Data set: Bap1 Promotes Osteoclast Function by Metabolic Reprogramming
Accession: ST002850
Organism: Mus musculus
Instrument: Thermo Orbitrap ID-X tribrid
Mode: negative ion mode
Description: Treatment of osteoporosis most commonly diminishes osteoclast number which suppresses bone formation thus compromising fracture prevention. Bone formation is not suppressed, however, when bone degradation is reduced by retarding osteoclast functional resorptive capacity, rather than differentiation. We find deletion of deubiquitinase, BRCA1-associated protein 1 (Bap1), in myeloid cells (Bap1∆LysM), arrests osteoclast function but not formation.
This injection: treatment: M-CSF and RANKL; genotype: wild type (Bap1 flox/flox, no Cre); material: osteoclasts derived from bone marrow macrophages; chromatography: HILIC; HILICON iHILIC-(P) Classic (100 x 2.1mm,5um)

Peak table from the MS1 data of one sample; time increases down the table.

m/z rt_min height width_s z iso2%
99.020 14.83 2.1e4 14 - -
116.928 14.83 1.1e4 18 - -
78.959 14.83 2.3e3 18 - -
100.986 14.86 2.4e4 16 - -
116.072 14.86 1.1e4 59 - -
196.939 14.89 3.4e4 8 - -
128.035 14.89 3.1e4 121 - -
112.052 14.89 2.0e4 37 1 -
121.041 14.89 1.7e4 39 - -
126.905 14.89 1.1e4 20 - -
121.029 14.89 1.1e4 72 - -
82.030 14.89 7.5e3 223 - -
91.040 14.92 1.7e4 37 - -
96.977 14.92 5.1e3 41 - -
119.035 14.92 2.7e3 111 - -
122.036 14.96 3.1e3 82 - -
111.020 14.99 9.9e3 8 - -
156.944 14.99 6.5e3 33 - -
116.035 15.02 1.3e4 21 - -
155.002 15.02 1.3e4 16 - -
88.004 15.02 8.8e3 15 - -
96.970 15.05 1.4e4 16 - -
135.045 15.05 1.2e4 60 - -
78.959 15.05 2.7e3 16 - -
196.939 15.09 3.3e4 25 - -
91.030 15.09 1.2e4 10 - -
116.928 15.09 1.2e4 31 - -
126.905 15.09 1.1e4 10 - -
109.041 15.09 9.3e3 41 - -
93.019 15.09 4.3e3 25 - -
114.936 15.09 3.2e3 15 - -
141.019 15.09 2.0e3 45 - -
91.040 15.12 1.5e4 21 - -
121.030 15.12 1.0e4 14 - -
82.041 15.18 1.0e4 6 - -
130.087 15.22 2.0e4 48 - -
112.052 15.25 1.6e4 8 - -
114.936 15.25 3.3e3 10 - -
75.009 15.31 2.9e4 12 - -
101.025 15.31 1.9e4 14 - -
